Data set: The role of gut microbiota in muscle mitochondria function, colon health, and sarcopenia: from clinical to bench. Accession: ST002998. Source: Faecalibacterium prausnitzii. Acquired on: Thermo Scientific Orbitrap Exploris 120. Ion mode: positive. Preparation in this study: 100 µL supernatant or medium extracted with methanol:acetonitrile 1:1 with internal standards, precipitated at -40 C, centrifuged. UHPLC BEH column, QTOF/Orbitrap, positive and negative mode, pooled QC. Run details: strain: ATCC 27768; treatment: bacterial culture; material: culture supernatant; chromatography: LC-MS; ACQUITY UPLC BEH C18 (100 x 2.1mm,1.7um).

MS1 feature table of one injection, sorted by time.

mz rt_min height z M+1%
647.0 3.93 1.8e6 - -
661.4 3.93 1.8e6 1 37
625.8 3.93 1.8e6 - -
259.6 3.93 1.4e6 - -
247.1 3.93 1.1e6 - -
728.7 3.93 9.3e5 - -
359.2 3.93 7.7e5 - -
572.3 3.93 5.2e5 - -
674.3 3.93 4.7e5 - -
311.1 3.93 4.5e5 - -
237.1 3.93 4.1e5 - -
1062.5 3.93 4.0e5 - -
725.7 3.93 4.0e5 - -
721.3 3.93 4.0e5 - -
996.0 3.93 3.7e5 - -
1100.0 3.93 3.1e5 - -
496.2 3.93 2.8e5 - -
437.2 3.93 2.7e5 - -
730.9 3.93 2.6e5 - -
408.2 3.94 2.6e6 - -
523.2 3.94 2.5e6 - -
626.4 3.94 2.1e6 1 34
661.9 3.94 1.6e6 - -
518.2 3.94 1.4e6 - -
484.2 3.94 1.4e6 - -
612.1 3.94 1.3e6 - -
729.3 3.94 1.2e6 - -
890.4 3.94 9.4e5 - -
666.8 3.94 7.6e5 - -
514.3 3.94 6.7e5 - -
493.2 3.94 6.3e5 - -
722.8 3.94 5.5e5 1 45
1063.0 3.94 4.9e5 - -
586.3 3.94 4.8e5 - -
634.3 3.94 4.8e5 - -
410.2 3.94 4.5e5 - -
667.3 3.94 4.4e5 - -
980.5 3.94 3.9e5 1 81
731.3 3.94 3.7e5 1 45
225.1 3.94 3.6e5 - -
442.2 3.94 3.4e5 - -
641.4 3.94 2.9e5 - -
670.3 3.94 2.6e5 - -
742.4 3.95 2.1e6 1 47
671.4 3.95 1.6e6 1 35
243.1 3.95 1.1e6 - -
618.3 3.95 1.0e6 - -
762.4 3.95 9.6e5 - -
180.1 3.95 9.4e5 - -
559.3 3.95 9.2e5 - -
519.3 3.95 8.5e5 1 36
1005.5 3.95 8.3e5 - -
1005.0 3.95 7.3e5 1 41
1004.5 3.95 6.2e5 - -
612.3 3.95 6.0e5 - -
882.4 3.95 5.8e5 1 57
443.2 3.95 5.6e5 - -
319.1 3.95 4.9e5 - -
755.9 3.95 4.5e5 - -
539.2 3.95 4.0e5 - -
759.4 3.95 3.7e5 - -
915.5 3.95 3.2e5 - -
681.4 3.95 3.1e5 - -
144.1 3.95 2.3e5 - -
402.2 3.95 2.3e5 - -
580.3 3.96 3.5e6 - -
517.3 3.96 1.7e6 - -
515.3 3.96 1.6e6 - -
162.1 3.96 1.3e6 - -
697.4 3.96 1.0e6 - -
573.3 3.96 8.5e5 - -
697.9 3.96 8.4e5 - -
802.4 3.96 6.3e5 1 50
429.2 3.96 4.6e5 - -
915.0 3.96 3.8e5 - -
756.4 3.96 3.8e5 - -
796.4 3.96 3.5e5 1 58
644.3 3.96 3.5e5 - -
804.4 3.96 3.3e5 - -
832.4 3.96 3.1e5 - -
843.4 3.96 2.8e5 - -
653.0 3.96 2.7e5 - -
274.1 3.97 1.5e6 - -
476.2 3.97 1.4e6 - -
241.1 3.97 1.2e6 - -
314.2 3.97 7.2e5 - -
407.2 3.97 7.2e5 - -
169.1 3.97 5.5e5 - -
696.0 3.97 5.3e5 - -
723.3 3.97 5.3e5 - -
232.1 3.97 5.1e5 - -
126.2 3.97 2.7e5 - -
535.2 3.98 3.6e6 1 16
635.3 3.98 2.0e6 1 32
440.2 3.98 1.9e6 - -
335.2 3.98 1.6e6 - -
347.2 3.98 1.3e6 - -
295.1 3.98 1.1e6 - -
704.3 3.98 9.1e5 1 52
557.2 3.98 8.4e5 - -
676.9 3.98 7.6e5 - -
534.3 3.98 6.5e5 - -
511.2 3.98 6.1e5 - -
695.7 3.98 5.1e5 - -
76.7 3.98 4.1e5 - -
556.3 3.98 4.1e5 - -
730.4 3.98 4.0e5 - -
538.2 3.98 3.1e5 - -
313.7 3.98 3.0e5 - -
654.8 3.98 2.8e5 - -
702.4 3.98 2.4e5 - -
602.3 3.98 2.3e5 - -
590.2 3.99 3.5e6 1 30
604.3 3.99 1.6e6 1 27
660.3 3.99 1.5e6 - -
227.1 3.99 1.0e6 - -
589.3 3.99 1.0e6 - -
242.1 3.99 7.6e5 - -
910.4 3.99 6.2e5 - -
829.4 3.99 6.2e5 - -
629.2 3.99 5.9e5 - -
722.3 3.99 5.6e5 - -
589.8 3.99 5.5e5 - -
689.3 3.99 5.5e5 - -
927.5 3.99 4.6e5 1 47
1043.0 3.99 3.9e5 - -
1043.5 3.99 3.5e5 - -
1050.5 3.99 3.4e5 1 79
461.2 3.99 3.1e5 - -
628.3 3.99 3.0e5 - -
313.1 3.99 2.6e5 - -
608.3 4.00 2.6e6 1 37
596.4 4.00 2.5e6 - -
612.4 4.00 1.9e6 1 48
266.1 4.00 1.3e6 - -
619.4 4.00 9.4e5 1 33
483.2 4.00 8.6e5 - -
192.1 4.00 7.1e5 - -
676.3 4.00 6.7e5 - -
70.1 4.00 5.7e5 - -
494.3 4.00 5.6e5 - -
454.3 4.02 2.7e6 - -
757.4 4.02 2.1e6 1 39
403.2 4.02 2.0e6 - -
512.2 4.02 1.6e6 1 29
316.1 4.02 1.4e6 - -
551.3 4.02 1.4e6 - -
318.1 4.02 1.1e6 - -
325.0 4.02 1.1e6 - -
619.9 4.02 7.4e5 - -
78.5 4.02 7.2e5 - -
572.3 4.02 7.0e5 - -
458.3 4.02 6.9e5 - -
649.3 4.02 6.7e5 - -
838.4 4.02 5.4e5 - -
675.4 4.02 5.2e5 - -
1051.0 4.02 4.6e5 - -
479.3 4.02 4.1e5 - -
779.4 4.02 3.7e5 - -
397.3 4.02 3.5e5 - -
768.9 4.02 3.3e5 - -
740.3 4.02 3.3e5 - -
1052.5 4.02 2.9e5 - -
254.2 4.02 2.8e5 - -
805.4 4.02 2.5e5 - -
611.3 4.03 2.3e6 - -
878.4 4.03 2.0e6 1 58
346.2 4.03 1.1e6 - -
432.2 4.03 6.7e5 - -
815.4 4.03 4.7e5 1 62
801.4 4.03 4.5e5 - -
699.9 4.03 4.0e5 - -
838.9 4.03 3.7e5 - -
366.1 4.03 3.3e5 - -
215.1 4.03 2.8e5 - -
622.3 4.03 2.5e5 - -
376.2 4.04 2.9e6 1 29
221.1 4.04 2.8e6 - -
527.3 4.04 2.4e6 1 34
289.1 4.04 1.5e6 - -
610.3 4.04 9.4e5 - -
436.2 4.04 8.8e5 - -
597.3 4.04 7.5e5 - -
791.4 4.04 7.2e5 1 41
726.3 4.04 4.5e5 - -
699.4 4.04 3.5e5 - -
399.2 4.04 3.3e5 - -
680.8 4.04 3.2e5 - -
894.4 4.04 2.6e5 - -
398.2 4.04 2.5e5 - -
414.2 4.05 3.3e6 - -
275.1 4.05 3.3e6 - -
317.1 4.05 1.5e6 - -
456.2 4.05 1.4e6 - -
345.2 4.05 1.4e6 - -
332.1 4.05 1.2e6 - -
414.7 4.05 1.1e6 - -
302.1 4.05 7.4e5 - -
544.3 4.05 5.1e5 - -
325.7 4.05 4.3e5 - -
827.4 4.05 3.8e5 - -
1163.5 4.05 3.6e5 - -
567.3 4.05 3.5e5 - -
773.4 4.05 2.9e5 - -
599.3 4.05 2.5e5 - -
158.1 4.05 2.2e5 - -
716.3 4.06 3.3e6 1 38
587.8 4.06 2.6e6 - -
361.2 4.06 2.4e6 - -
582.8 4.06 1.8e6 - -
517.3 4.06 1.8e6 - -
1151.6 4.06 1.4e6 1 65
557.3 4.06 1.3e6 1 36
585.3 4.06 1.2e6 1 38
176.1 4.06 1.1e6 - -
227.7 4.06 1.1e6 - -
211.1 4.06 9.7e5 - -
440.1 4.06 9.3e5 - -
1027.5 4.06 7.2e5 - -
457.3 4.06 7.1e5 - -
480.3 4.06 6.0e5 - -
1027.0 4.06 5.9e5 1 93
993.5 4.06 4.2e5 - -
516.3 4.06 3.9e5 - -
685.0 4.06 3.8e5 - -
777.4 4.06 3.4e5 - -
326.2 4.06 3.3e5 - -
299.1 4.06 3.2e5 - -
652.8 4.06 3.2e5 - -
703.3 4.06 2.8e5 - -
359.2 4.07 3.6e6 - -
375.2 4.07 3.2e6 - -
535.2 4.07 3.0e6 1 26
418.1 4.07 2.7e6 - -
213.1 4.07 1.3e6 - -
307.1 4.07 1.1e6 - -
460.3 4.07 1.1e6 - -
470.2 4.07 7.5e5 - -
468.3 4.07 6.8e5 - -
728.3 4.07 5.8e5 1 42
382.2 4.07 5.4e5 - -
704.9 4.07 5.2e5 - -
217.1 4.07 4.8e5 - -
471.3 4.07 4.6e5 - -
426.2 4.07 4.2e5 - -
187.1 4.07 4.0e5 - -
1021.5 4.07 2.9e5 - -
644.3 4.07 2.9e5 - -
639.8 4.07 2.5e5 - -
413.2 4.08 2.9e6 - -
227.1 4.08 2.8e6 1 11
463.2 4.08 2.8e6 1 19
943.5 4.08 2.8e6 1 44
408.2 4.08 2.1e6 1 20
687.4 4.08 2.1e6 1 37
700.3 4.08 1.8e6 1 34
173.1 4.08 1.6e6 - -
261.1 4.08 9.9e5 - -
363.1 4.08 8.7e5 - -
733.3 4.08 8.1e5 1 51
401.2 4.08 7.2e5 - -
965.5 4.08 7.2e5 1 47
635.3 4.08 7.1e5 - -
474.3 4.08 6.9e5 - -
808.4 4.08 6.1e5 1 60
300.2 4.08 5.5e5 - -
694.9 4.08 4.9e5 - -
549.3 4.08 4.6e5 - -
147.1 4.08 3.4e5 - -
694.4 4.08 3.0e5 - -
436.7 4.08 2.7e5 - -
751.9 4.08 2.6e5 - -
934.0 4.08 2.5e5 - -
844.4 4.09 2.5e6 1 45
530.2 4.09 1.8e6 1 27
447.2 4.09 1.4e6 - -
433.2 4.09 1.3e6 - -
600.3 4.09 1.2e6 - -
682.9 4.09 1.1e6 1 25
71.8 4.09 1.0e6 - -
751.4 4.09 9.0e5 1 22
312.2 4.09 8.1e5 - -
534.2 4.09 8.0e5 - -
72.6 4.09 7.7e5 - -
794.9 4.09 7.4e5 - -
412.2 4.09 7.0e5 - -
794.4 4.09 6.4e5 - -
807.4 4.09 6.3e5 - -
683.4 4.09 6.3e5 - -
652.0 4.09 5.7e5 - -
463.6 4.09 5.5e5 - -
652.3 4.09 4.2e5 - -
234.6 4.09 4.0e5 - -
315.2 4.11 2.7e6 1 27
575.3 4.11 2.6e6 - -
394.1 4.11 1.0e6 - -
292.1 4.11 5.9e5 - -
639.4 4.11 4.3e5 - -
523.2 4.11 4.0e5 - -
511.3 4.12 3.4e6 1 26
293.1 4.12 2.2e6 - -
381.1 4.12 1.9e6 - -
280.1 4.12 8.7e5 1 20
404.1 4.12 8.5e5 - -
192.1 4.12 7.1e5 - -
178.1 4.12 4.7e5 - -
323.7 4.12 4.3e5 - -
291.1 4.12 4.2e5 - -
628.3 4.12 4.0e5 - -
308.2 4.12 3.7e5 - -
282.1 4.12 3.6e5 - -
423.2 4.12 3.0e5 - -
750.4 4.12 3.0e5 - -
268.1 4.12 2.6e5 - -
743.4 4.12 2.3e5 - -
501.2 4.13 2.1e6 - -
276.1 4.13 2.0e6 - -
529.3 4.13 1.4e6 - -
719.3 4.13 1.0e6 1 26
568.3 4.13 4.1e5 - -
348.2 4.13 4.0e5 - -
744.4 4.13 3.5e5 - -
382.7 4.14 3.7e6 1 10
594.2 4.14 3.5e6 1 28
414.2 4.14 2.4e6 - -
735.3 4.14 1.6e6 1 33
341.2 4.14 1.5e6 - -
383.2 4.14 1.4e6 - -
247.1 4.14 1.2e6 - -
411.2 4.14 1.0e6 - -
473.2 4.14 8.0e5 - -
459.2 4.14 6.7e5 - -
853.4 4.14 6.1e5 - -
445.2 4.14 5.8e5 - -
548.3 4.14 5.5e5 - -
442.2 4.14 5.4e5 - -
787.4 4.14 5.2e5 - -
542.2 4.14 4.4e5 - -
334.2 4.14 4.1e5 - -
793.4 4.14 3.4e5 - -
671.3 4.14 3.1e5 - -
914.4 4.14 3.0e5 1 43
801.9 4.14 2.4e5 - -
538.2 4.14 2.4e5 - -
553.3 4.14 2.3e5 - -
649.8 4.15 3.2e6 1 20
504.2 4.15 2.7e6 1 18
650.3 4.15 2.1e6 1 18
650.8 4.15 1.2e6 - -
386.2 4.15 1.1e6 - -
1135.5 4.15 1.0e6 1 62
560.2 4.15 9.4e5 - -
197.1 4.15 9.0e5 - -
400.2 4.15 7.9e5 - -
349.1 4.15 7.6e5 - -
629.4 4.15 7.1e5 - -
422.2 4.15 6.9e5 - -
527.2 4.15 5.9e5 - -
322.2 4.15 4.1e5 - -
691.1 4.15 3.8e5 - -
672.4 4.15 3.6e5 - -
214.0 4.15 3.3e5 - -
841.4 4.15 2.7e5 1 44
885.4 4.15 2.6e5 - -
84.9 4.15 2.5e5 - -
812.4 4.15 2.3e5 - -
657.8 4.16 1.8e6 - -
390.2 4.16 1.4e6 - -
221.1 4.16 9.3e5 - -
977.5 4.16 4.8e5 1 69
203.1 4.16 4.7e5 - -
195.0 4.16 3.9e5 - -
834.4 4.16 3.6e5 1 69
497.2 4.16 3.2e5 - -
565.2 4.16 2.7e5 - -
509.3 4.16 2.6e5 - -
668.3 4.16 2.6e5 - -
261.7 4.16 2.4e5 - -
173.0 4.17 3.4e6 - -
463.2 4.17 3.1e6 - -
362.2 4.17 1.4e6 - -
99.0 4.17 1.1e6 - -
260.2 4.17 9.0e5 - -
319.2 4.17 8.1e5 - -
439.1 4.17 7.1e5 - -
978.0 4.17 6.1e5 - -
434.2 4.17 5.1e5 - -
329.2 4.17 4.5e5 - -
452.2 4.17 3.9e5 - -
475.7 4.17 3.1e5 - -
725.9 4.17 2.7e5 - -
571.2 4.17 2.5e5 - -
324.1 4.18 2.4e6 - -
430.2 4.18 1.6e6 1 18
272.1 4.18 1.6e6 - -
661.3 4.18 1.4e6 1 37
803.9 4.18 8.8e5 1 40
112.1 4.18 8.5e5 - -
804.4 4.18 7.8e5 - -
420.2 4.18 7.2e5 1 19
